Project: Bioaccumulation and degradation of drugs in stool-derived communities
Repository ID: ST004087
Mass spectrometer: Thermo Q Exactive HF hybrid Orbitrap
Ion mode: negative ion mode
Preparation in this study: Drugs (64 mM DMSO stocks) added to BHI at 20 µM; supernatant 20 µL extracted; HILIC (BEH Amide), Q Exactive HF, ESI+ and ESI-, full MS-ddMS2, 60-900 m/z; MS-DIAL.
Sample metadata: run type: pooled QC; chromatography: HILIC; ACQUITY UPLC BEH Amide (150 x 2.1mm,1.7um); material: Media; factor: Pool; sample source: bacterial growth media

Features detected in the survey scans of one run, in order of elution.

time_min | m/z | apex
1.73 | 401.151 | 3.6e5
1.73 | 350.051 | 3.4e5
1.73 | 411.152 | 3.2e5
1.73 | 399.152 | 3.2e5
1.73 | 453.072 | 2.9e5
1.73 | 488.179 | 2.9e5
1.73 | 200.069 | 2.5e5
1.73 | 433.134 | 2.5e5
1.73 | 273.146 | 2.4e5
1.73 | 305.042 | 2.2e5
1.73 | 386.132 | 2.2e5
1.73 | 349.075 | 2.1e5
1.73 | 299.125 | 2.1e5
1.73 | 358.199 | 2.0e5
1.73 | 201.033 | 1.8e5
1.73 | 373.123 | 1.8e5
1.73 | 313.200 | 1.7e5
1.73 | 475.159 | 1.6e5
1.73 | 292.083 | 1.6e5
1.73 | 107.035 | 1.3e5
1.73 | 295.042 | 1.2e5
1.74 | 78.025 | 8.9e5
1.74 | 458.146 | 6.5e5
1.74 | 512.157 | 6.1e5
1.74 | 139.050 | 3.5e5
1.74 | 383.132 | 3.3e5
1.74 | 421.134 | 2.7e5
1.74 | 471.185 | 2.7e5
1.74 | 310.552 | 1.9e5
1.74 | 116.542 | 1.8e5
1.74 | 313.650 | 1.8e5
1.74 | 312.995 | 1.7e5
1.74 | 127.050 | 1.7e5
1.74 | 520.088 | 1.4e5
1.74 | 116.544 | 1.4e5
1.74 | 78.275 | 1.3e5
1.74 | 413.168 | 1.3e5
1.75 | 298.997 | 5.7e5
1.75 | 354.105 | 3.6e5
1.75 | 267.060 | 3.3e5
1.75 | 204.981 | 2.3e5
1.75 | 247.039 | 1.6e5
1.75 | 328.152 | 1.6e5
1.75 | 465.072 | 1.5e5
1.75 | 78.274 | 1.4e5
1.75 | 192.033 | 1.3e5
1.75 | 595.285 | 1.3e5
1.75 | 541.172 | 1.4e6
1.75 | 366.014 | 6.7e5
1.75 | 321.109 | 6.6e5
1.75 | 329.135 | 5.6e5
1.75 | 411.225 | 4.1e5
1.75 | 474.094 | 3.6e5
1.75 | 540.176 | 3.6e5
1.75 | 526.227 | 2.8e5
1.75 | 190.072 | 2.0e5
1.75 | 263.104 | 1.7e5
1.75 | 133.078 | 1.7e5
1.75 | 310.997 | 1.7e5
1.75 | 146.045 | 1.7e5
1.75 | 279.060 | 1.6e5
1.75 | 364.067 | 1.6e5
1.75 | 425.143 | 1.5e5
1.75 | 290.034 | 1.5e5
1.75 | 385.173 | 1.4e5
1.75 | 91.005 | 1.3e5
1.76 | 291.099 | 7.3e5
1.76 | 362.092 | 4.2e5
1.76 | 440.142 | 3.9e5
1.76 | 136.991 | 3.7e5
1.76 | 358.144 | 3.3e5
1.76 | 412.020 | 2.9e5
1.76 | 187.018 | 1.4e5
1.76 | 281.027 | 1.4e5
1.76 | 202.018 | 1.3e5
1.76 | 341.085 | 1.2e5
1.77 | 61.987 | 7.6e5
1.77 | 173.045 | 6.8e5
1.77 | 368.183 | 1.3e5
1.78 | 428.143 | 2.4e5
1.78 | 453.211 | 1.4e5
1.78 | 159.046 | 1.3e5
1.78 | 275.039 | 1.2e5
1.78 | 75.008 | 9.5e5
1.78 | 328.188 | 7.3e5
1.78 | 290.115 | 5.4e5
1.78 | 336.120 | 2.1e5
1.78 | 405.115 | 1.5e5
1.79 | 356.121 | 4.0e5
1.79 | 348.178 | 2.8e5
1.79 | 360.178 | 1.6e5
1.79 | 333.094 | 1.3e5
1.80 | 319.078 | 4.7e5
1.80 | 162.042 | 3.8e5
1.80 | 338.109 | 1.7e5
1.80 | 318.044 | 1.2e5
1.80 | 113.035 | 1.1e6
1.80 | 116.071 | 7.1e5
1.80 | 250.057 | 2.7e5
1.80 | 102.948 | 2.3e5
1.80 | 204.051 | 2.0e5
1.80 | 444.099 | 1.9e5
1.80 | 404.183 | 1.8e5
1.80 | 189.931 | 1.2e5
1.81 | 146.938 | 1.2e6
1.81 | 186.113 | 8.7e5
1.81 | 330.107 | 5.8e5
1.81 | 165.078 | 5.4e5
1.81 | 350.143 | 2.0e5
1.81 | 114.019 | 1.7e5
1.81 | 262.091 | 1.7e5
1.81 | 211.083 | 1.4e5
1.82 | 89.024 | 1.3e6
1.82 | 313.134 | 5.4e5
1.82 | 294.029 | 2.7e5
1.82 | 309.101 | 2.2e5
1.82 | 184.074 | 2.0e5
1.82 | 427.127 | 1.7e5
1.82 | 280.068 | 1.3e5
1.82 | 312.167 | 1.3e5
1.82 | 282.156 | 1.2e5
1.82 | 406.122 | 1.2e5
1.83 | 143.045 | 9.0e5
1.83 | 224.114 | 5.0e5
1.83 | 245.078 | 4.1e5
1.83 | 169.061 | 1.7e5
1.83 | 330.079 | 1.4e5
1.83 | 119.034 | 6.1e5
1.83 | 241.083 | 4.5e5
1.83 | 188.933 | 1.6e5
1.84 | 425.241 | 8.3e5
1.84 | 174.933 | 2.6e5
1.84 | 197.056 | 1.6e5
1.85 | 184.061 | 5.1e5
1.85 | 313.114 | 3.7e5
1.85 | 99.044 | 3.0e5
1.85 | 215.049 | 2.7e5
1.86 | 255.072 | 4.7e5
1.86 | 261.088 | 2.1e5
1.86 | 245.114 | 2.0e5
1.86 | 508.278 | 1.6e5
1.86 | 101.004 | 1.5e5
1.86 | 298.054 | 1.4e5
1.86 | 607.346 | 1.3e5
1.86 | 600.250 | 1.3e6
1.86 | 745.358 | 6.9e5
1.86 | 119.034 | 6.8e5
1.86 | 275.039 | 2.8e5
1.86 | 200.056 | 2.2e5
1.86 | 154.062 | 1.4e5
1.87 | 101.024 | 7.6e5
1.87 | 229.119 | 3.9e5
1.87 | 209.104 | 2.0e5
1.87 | 485.262 | 1.2e5
1.88 | 375.152 | 3.2e5
1.88 | 338.100 | 2.0e5
1.88 | 390.240 | 1.3e5
1.88 | 455.167 | 1.3e5
1.88 | 421.034 | 1.2e5
1.88 | 191.001 | 9.1e5
1.88 | 419.113 | 1.2e5
1.89 | 338.172 | 1.2e6
1.89 | 231.044 | 8.1e5
1.89 | 164.057 | 5.8e5
1.89 | 426.150 | 5.1e5
1.89 | 389.097 | 4.2e5
1.89 | 348.133 | 3.2e5
1.89 | 112.962 | 1.8e5
1.89 | 311.080 | 1.2e5
1.90 | 152.057 | 1.3e6
1.90 | 356.256 | 9.9e5
1.90 | 124.062 | 7.3e5
1.90 | 588.269 | 4.8e5
1.90 | 389.157 | 4.6e5
1.90 | 209.049 | 3.3e5
1.90 | 551.215 | 3.2e5
1.90 | 519.210 | 3.1e5
1.90 | 295.091 | 2.4e5
1.90 | 326.091 | 1.5e5
1.91 | 336.120 | 1.0e6
1.91 | 518.226 | 5.5e5
1.91 | 373.034 | 4.2e5
1.91 | 441.199 | 3.4e5
1.91 | 566.284 | 2.4e5
1.91 | 584.367 | 2.1e5
1.91 | 167.001 | 1.8e5
1.91 | 370.199 | 1.6e5
1.91 | 303.120 | 1.3e5
1.91 | 459.156 | 1.2e5
1.91 | 427.137 | 5.4e5
1.91 | 271.145 | 4.4e5
1.91 | 281.025 | 1.3e5
1.91 | 430.183 | 1.3e5
1.91 | 180.033 | 1.3e5
1.91 | 479.062 | 1.2e5
1.91 | 602.253 | 1.2e5
1.92 | 361.162 | 7.1e5
1.92 | 228.101 | 5.4e5
1.92 | 296.957 | 3.0e5
1.92 | 108.019 | 2.5e5
